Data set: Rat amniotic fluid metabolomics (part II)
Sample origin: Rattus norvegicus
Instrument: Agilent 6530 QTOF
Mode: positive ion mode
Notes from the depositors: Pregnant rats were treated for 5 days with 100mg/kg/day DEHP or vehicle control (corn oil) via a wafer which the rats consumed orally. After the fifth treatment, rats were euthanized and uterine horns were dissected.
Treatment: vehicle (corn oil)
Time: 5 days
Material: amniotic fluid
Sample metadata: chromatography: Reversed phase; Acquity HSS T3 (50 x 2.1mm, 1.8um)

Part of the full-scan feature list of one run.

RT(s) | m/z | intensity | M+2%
1489 | 788.543 | 7.4e3 | -
1489 | 339.184 | 6.4e3 | 46
1489 | 408.756 | 5.9e3 | -
1489 | 813.548 | 5.0e3 | -
1489 | 852.519 | 4.7e3 | -
1489 | 854.486 | 3.4e3 | -
1489 | 798.545 | 2.7e3 | 59
1489 | 912.519 | 2.6e3 | 37
1489 | 847.538 | 2.6e3 | -
1489 | 853.507 | 2.5e3 | -
1489 | 845.031 | 2.3e3 | -
1489 | 407.756 | 2.3e3 | -
1489 | 809.042 | 2.2e3 | -
1489 | 504.346 | 1.8e3 | -
1489 | 808.554 | 3.1e3 | -
1489 | 801.546 | 2.1e3 | -
1489 | 835.032 | 1.9e3 | -
1489 | 808.065 | 1.8e3 | -
1489 | 902.504 | 1.8e3 | -
1490 | 424.774 | 3.5e3 | -
1490 | 401.764 | 3.0e3 | -
1490 | 801.554 | 2.2e3 | -
1490 | 937.501 | 2.0e3 | -
1490 | 776.561 | 1.8e3 | -
1490 | 464.749 | 6.2e3 | -
1490 | 146.957 | 3.0e3 | -
1491 | 387.271 | 2.0e3 | -
1491 | 936.509 | 2.6e3 | -
1492 | 756.580 | 8.0e3 | -
1492 | 733.621 | 6.9e3 | -
1492 | 734.605 | 4.8e3 | -
1492 | 386.778 | 4.0e3 | -
1492 | 757.574 | 3.6e3 | -
1492 | 799.568 | 2.0e3 | -
1492 | 386.289 | 6.9e3 | -
1492 | 792.563 | 3.2e3 | -
1492 | 411.293 | 2.2e3 | -
1492 | 128.981 | 2.1e3 | -
1492 | 168.016 | 1.9e3 | -
1493 | 805.612 | 3.7e3 | -
1493 | 415.761 | 2.9e3 | -
1493 | 819.585 | 2.8e3 | -
1493 | 425.768 | 2.1e3 | -
1493 | 796.586 | 2.0e3 | -
1493 | 800.558 | 1.8e3 | -
1493 | 416.780 | 7.2e3 | -
1493 | 820.074 | 2.2e3 | -
1493 | 661.485 | 1.9e3 | -
1494 | 794.604 | 9.4e3 | -
1494 | 914.541 | 2.4e3 | -
1494 | 835.603 | 8.2e3 | -
1494 | 587.466 | 3.9e3 | -
1494 | 394.751 | 2.8e3 | -
1494 | 924.574 | 2.5e3 | -
1494 | 395.239 | 2.3e3 | -
1494 | 100.961 | 2.3e3 | -
1494 | 170.989 | 1.9e3 | -
1495 | 637.481 | 4.7e3 | -
1495 | 750.545 | 2.8e3 | -
1495 | 304.945 | 2.0e3 | -
1495 | 127.964 | 9.0e3 | -
1495 | 185.110 | 4.9e3 | -
1495 | 167.068 | 4.5e3 | -
1495 | 392.268 | 2.3e3 | -
1495 | 295.194 | 2.2e3 | -
1496 | 907.771 | 2.9e3 | -
1496 | 766.553 | 2.3e3 | -
1496 | 853.726 | 2.3e3 | -
1496 | 879.742 | 2.2e3 | -
1496 | 927.738 | 1.9e3 | -
1496 | 318.937 | 1.8e3 | -
1496 | 855.734 | 7.8e3 | -
1496 | 391.758 | 3.4e3 | -
1496 | 744.559 | 3.3e3 | -
1496 | 669.558 | 3.0e3 | -
1496 | 360.324 | 2.9e3 | -
1496 | 827.706 | 2.1e3 | -
1496 | 745.574 | 2.0e3 | -
1497 | 792.580 | 3.7e3 | -
1497 | 290.931 | 2.2e3 | -
1497 | 178.950 | 1.9e3 | -
1497 | 770.578 | 2.7e3 | -
1497 | 383.367 | 2.6e3 | -
1498 | 807.555 | 2.6e3 | -
1498 | 214.984 | 2.3e3 | -
1498 | 504.344 | 2.2e3 | -
1498 | 807.565 | 2.6e3 | -
1498 | 191.020 | 2.0e3 | -
1499 | 790.543 | 8.3e3 | -
1499 | 426.279 | 2.5e3 | -
1499 | 158.997 | 2.3e3 | -
1499 | 809.053 | 3.8e3 | -
1499 | 884.535 | 3.2e3 | 68
1499 | 426.772 | 2.3e3 | -
1500 | 829.572 | 9.9e3 | -
1500 | 894.552 | 8.4e3 | 23
1500 | 433.764 | 5.6e3 | -
1500 | 361.167 | 5.2e3 | 47
1500 | 838.561 | 5.0e3 | -
1500 | 476.759 | 2.7e3 | -
1500 | 605.316 | 2.5e3 | -
1500 | 902.533 | 3.7e3 | -
1500 | 434.763 | 3.1e3 | -
1500 | 718.575 | 2.9e3 | -
1500 | 904.501 | 2.8e3 | -
1500 | 863.562 | 2.8e3 | -
1500 | 859.569 | 1.9e3 | -
1501 | 912.527 | 5.8e3 | 65
1501 | 740.556 | 4.6e3 | -
1501 | 489.756 | 4.3e3 | -
1501 | 619.295 | 4.2e3 | -
1501 | 884.530 | 3.4e3 | 64
1501 | 986.512 | 2.6e3 | 53
1501 | 848.558 | 2.3e3 | -
1501 | 484.742 | 2.1e3 | -
1501 | 987.507 | 2.0e3 | 53
1501 | 158.999 | 2.0e3 | -
1502 | 770.568 | 3.6e3 | -
1502 | 826.557 | 3.0e3 | -
1502 | 778.615 | 8.5e3 | -
1503 | 820.581 | 8.1e3 | -
1503 | 817.578 | 5.1e3 | -
1503 | 100.964 | 1.9e3 | -
1504 | 588.533 | 8.2e3 | 13
1504 | 870.553 | 5.1e3 | 33
1504 | 888.527 | 3.7e3 | -
1504 | 337.169 | 3.7e3 | -
1504 | 878.537 | 2.8e3 | -
1504 | 962.522 | 2.5e3 | -
1504 | 805.571 | 4.4e3 | -
1504 | 477.756 | 3.2e3 | -
1504 | 878.548 | 2.9e3 | -
1504 | 860.546 | 2.3e3 | -
1504 | 814.564 | 2.1e3 | -
1504 | 422.765 | 1.8e3 | -
1504 | 792.587 | 1.8e3 | -
1505 | 866.542 | 9.7e3 | 46
1505 | 421.764 | 3.8e3 | -
1505 | 424.304 | 3.2e3 | -
1505 | 464.758 | 2.6e3 | -
1505 | 472.743 | 1.8e3 | -
1505 | 809.077 | 7.7e3 | -
1505 | 831.634 | 4.6e3 | -
1505 | 169.083 | 2.1e3 | -
1505 | 776.567 | 1.8e3 | -
1506 | 128.978 | 2.1e3 | -
1507 | 858.598 | 5.0e3 | -
1507 | 309.207 | 2.2e3 | -
1507 | 760.585 | 2.2e3 | -
1507 | 575.465 | 2.1e3 | -
1508 | 836.615 | 3.0e3 | 26
1508 | 437.784 | 2.6e3 | -
1508 | 724.526 | 2.4e3 | -
1508 | 214.984 | 2.3e3 | -
1508 | 290.930 | 2.0e3 | -
1509 | 370.750 | 6.5e3 | -
1509 | 702.545 | 6.2e3 | -
1509 | 429.371 | 4.6e3 | -
1509 | 804.627 | 4.4e3 | -
1509 | 395.757 | 6.2e3 | -
1509 | 743.574 | 5.0e3 | -
1509 | 753.562 | 3.2e3 | -
1510 | 752.559 | 6.2e3 | 21
1510 | 539.407 | 3.6e3 | -
1510 | 689.519 | 3.6e3 | -
1510 | 182.973 | 3.5e3 | -
1510 | 720.590 | 9.1e3 | 14
1510 | 882.759 | 7.7e3 | -
1510 | 379.773 | 7.0e3 | -
1510 | 146.957 | 2.9e3 | -
1510 | 766.575 | 2.3e3 | -
1511 | 796.585 | 2.2e3 | -
1511 | 926.735 | 2.2e3 | -
1511 | 181.967 | 1.8e3 | -
1512 | 182.970 | 4.2e3 | -
1512 | 295.195 | 2.5e3 | -
1512 | 395.223 | 2.0e3 | -
1512 | 142.031 | 1.8e3 | -
1512 | 309.211 | 2.8e3 | -
1512 | 931.771 | 2.2e3 | -
1512 | 191.022 | 1.8e3 | -
1513 | 117.960 | 2.0e3 | -
1514 | 167.064 | 5.3e3 | -
1514 | 697.581 | 4.8e3 | -
1514 | 798.547 | 4.6e3 | -
1514 | 309.207 | 2.6e3 | -
1514 | 814.517 | 2.0e3 | -
1514 | 128.976 | 1.9e3 | -
1514 | 857.741 | 3.0e3 | -
1514 | 670.564 | 2.6e3 | -
1515 | 304.261 | 2.5e3 | -
1515 | 144.977 | 4.7e3 | -
1516 | 161.971 | 2.4e3 | -
1516 | 295.194 | 2.1e3 | -
1516 | 157.083 | 2.0e3 | -
1516 | 673.585 | 4.7e3 | -
1516 | 305.018 | 2.6e3 | -
1516 | 304.948 | 2.3e3 | -
1517 | 127.963 | 9.4e3 | -
1517 | 713.583 | 7.6e3 | -
